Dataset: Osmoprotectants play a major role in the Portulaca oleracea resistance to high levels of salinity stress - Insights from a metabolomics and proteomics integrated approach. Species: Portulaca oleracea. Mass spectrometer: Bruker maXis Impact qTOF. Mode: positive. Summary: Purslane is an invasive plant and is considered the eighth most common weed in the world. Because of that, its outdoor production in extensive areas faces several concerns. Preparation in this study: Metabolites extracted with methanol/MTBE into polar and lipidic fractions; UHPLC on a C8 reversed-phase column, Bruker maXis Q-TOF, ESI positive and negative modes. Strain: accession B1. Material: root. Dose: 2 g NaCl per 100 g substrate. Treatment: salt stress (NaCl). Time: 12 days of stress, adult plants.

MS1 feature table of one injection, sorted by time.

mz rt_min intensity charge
345.132 8.89 1.0e3 -
433.332 8.89 7.8e2 -
315.156 8.89 7.5e2 -
642.798 8.90 1.1e3 -
896.642 8.90 8.5e2 2
720.189 8.91 9.8e2 -
571.387 8.91 8.2e2 -
855.621 8.92 8.1e2 -
371.228 8.92 7.3e2 -
859.641 8.92 1.4e3 -
867.619 8.92 1.0e3 -
438.380 8.92 1.0e3 -
913.663 8.92 9.4e2 -
495.828 8.92 8.7e2 -
758.551 8.92 8.4e2 -
876.620 8.93 9.2e2 -
797.243 8.93 7.4e2 -
875.302 8.94 7.1e2 -
522.597 8.95 8.7e2 -
874.965 8.96 1.1e3 -
473.828 8.97 1.2e3 -
810.079 8.97 7.4e2 -
739.537 8.97 1.2e3 -
1521.970 8.97 8.7e2 -
751.537 8.99 9.6e2 -
925.661 8.99 9.6e2 -
722.515 8.99 7.3e2 -
354.284 9.00 1.1e3 -
468.389 9.00 9.4e2 -
1024.798 9.01 7.8e2 -
495.835 9.01 7.1e2 -
299.873 9.02 1.0e3 -
984.204 9.02 9.0e2 -
367.113 9.02 8.8e2 -
839.099 9.02 7.8e2 -
359.316 9.02 7.8e2 -
378.899 9.03 8.1e2 -
433.331 9.03 8.0e2 -
681.493 9.04 1.4e3 -
896.641 9.05 9.6e2 -
526.432 9.06 8.6e2 -
817.261 9.07 9.2e2 -
453.783 9.07 9.2e2 -
360.324 9.07 7.3e2 -
523.864 9.07 1.3e3 -
926.162 9.08 8.8e2 -
297.878 9.08 7.7e2 -
894.316 9.09 9.2e2 3
1010.726 9.09 8.7e2 -
316.868 9.09 8.3e2 -
1041.743 9.09 7.7e2 -
681.490 9.09 7.6e2 -
758.884 9.10 1.1e3 -
954.684 9.10 9.2e2 -
297.242 9.11 7.9e2 -
388.254 9.12 8.7e2 -
809.578 9.12 8.2e2 -
330.174 9.12 8.0e2 -
758.223 9.12 7.7e2 -
722.516 9.12 7.5e2 -
797.579 9.13 1.0e3 -
406.329 9.13 8.9e2 -
308.194 9.13 8.2e2 -
855.622 9.13 7.6e2 -
797.913 9.13 7.2e2 -
810.078 9.15 9.0e2 -
816.590 9.15 7.5e2 -
431.241 9.16 1.0e3 -
424.364 9.16 7.8e2 -
315.157 9.16 7.2e2 -
681.163 9.16 7.0e2 -
719.855 9.17 9.9e2 -
839.100 9.17 8.1e2 -
468.389 9.17 7.6e2 -
623.027 9.17 7.1e2 -
359.316 9.17 8.4e2 -
983.701 9.17 7.6e2 -
778.231 9.18 1.1e3 -
345.135 9.18 1.1e3 -
367.114 9.18 8.7e2 -
700.508 9.19 7.2e2 3
1012.725 9.20 9.9e2 -
758.549 9.20 8.2e2 -
327.078 9.21 7.9e2 -
847.642 9.22 1.2e3 -
353.267 9.22 1.2e3 -
816.926 9.22 9.4e2 -
836.274 9.22 9.0e2 -
809.578 9.22 8.6e2 -
739.871 9.22 7.8e2 -
868.120 9.22 9.5e2 -
1042.245 9.22 7.8e2 -
758.220 9.22 7.1e2 -
397.270 9.23 9.4e2 -
360.324 9.23 8.0e2 -
339.345 9.24 1.3e3 -
797.578 9.24 9.4e2 -
955.183 9.24 7.9e2 -
362.865 9.25 8.8e2 -
894.316 9.25 7.5e2 -
393.296 9.27 1.5e3 -
345.132 9.27 1.2e3 -
781.058 9.27 1.0e3 -
453.784 9.27 7.5e2 -
875.620 9.27 9.6e2 -
859.641 9.27 9.4e2 -
406.329 9.27 7.2e2 -
863.618 9.30 1.2e3 -
842.687 9.31 7.6e2 -
913.662 9.32 7.3e2 -
809.579 9.32 7.9e2 -
425.376 9.34 1.2e3 -
848.645 9.34 8.6e2 -
1012.723 9.34 7.1e2 -
681.492 9.35 9.0e2 -
461.364 9.36 1.0e3 -
315.156 9.37 1.1e3 -
654.329 9.37 7.8e2 -
550.628 9.38 1.1e3 -
778.566 9.38 7.5e2 -
691.542 9.39 8.7e2 -
874.966 9.40 1.0e3 -
299.872 9.40 1.0e3 -
397.270 9.40 9.5e2 -
739.201 9.41 9.3e2 -
681.160 9.41 8.4e2 -
983.699 9.42 8.8e2 -
719.856 9.42 8.7e2 -
526.431 9.42 8.1e2 -
780.556 9.43 1.1e3 2
438.379 9.43 9.5e2 -
675.566 9.44 1.4e3 -
378.900 9.44 1.4e3 -
407.366 9.44 1.1e3 -
308.193 9.44 9.8e2 -
315.155 9.44 8.9e2 -
875.298 9.44 8.4e2 -
313.273 9.44 8.0e2 -
952.355 9.44 7.0e2 -
954.681 9.45 8.3e2 -
933.009 9.45 7.6e2 -
661.813 9.45 7.6e2 3
388.254 9.46 1.0e3 -
855.954 9.46 8.0e2 -
653.585 9.47 1.3e3 1
425.378 9.47 1.1e3 -
839.100 9.47 8.1e2 -
360.323 9.47 7.8e2 -
700.844 9.48 1.0e3 -
720.189 9.48 1.0e3 -
984.205 9.48 9.9e2 -
817.261 9.48 9.9e2 -
433.330 9.48 8.3e2 -
778.232 9.49 1.1e3 -
758.220 9.49 1.0e3 -
739.537 9.49 9.6e2 -
810.080 9.49 8.0e2 -
468.390 9.49 7.4e2 -
894.316 9.50 9.8e2 -
1013.224 9.50 7.4e2 -
300.929 9.52 1.1e3 -
1468.010 9.52 7.7e2 -
955.181 9.52 8.8e2 -
1521.972 9.53 1.0e3 -
436.278 9.54 1.1e3 -
751.535 9.54 1.1e3 -
855.621 9.54 9.2e2 -
324.152 9.55 1.1e3 -
299.873 9.55 8.4e2 -
1467.014 9.56 1.0e3 -
362.868 9.56 8.6e2 -
839.100 9.56 8.1e2 -
433.332 9.57 8.2e2 -
316.869 9.57 8.0e2 -
868.121 9.59 9.6e2 -
874.966 9.59 8.9e2 -
955.181 9.59 8.8e2 -
681.830 9.59 7.8e2 -
486.306 9.60 1.1e3 -
926.162 9.60 8.7e2 -
664.467 9.60 8.0e2 -
300.930 9.61 8.5e2 -
739.872 9.61 8.4e2 -
722.515 9.61 7.6e2 -
388.254 9.62 1.0e3 -
344.228 9.62 1.0e3 -
297.241 9.62 8.9e2 -
762.600 9.62 8.7e2 -
867.621 9.62 8.4e2 -
700.843 9.62 8.6e2 -
1013.228 9.62 8.3e2 -
526.430 9.62 7.1e2 -
681.494 9.64 1.3e3 -
855.286 9.64 8.2e2 -
720.524 9.64 7.6e2 -
463.391 9.65 9.4e2 -
549.408 9.65 8.0e2 -
368.425 9.65 8.0e2 -
739.538 9.66 9.8e2 -
836.272 9.66 9.4e2 -
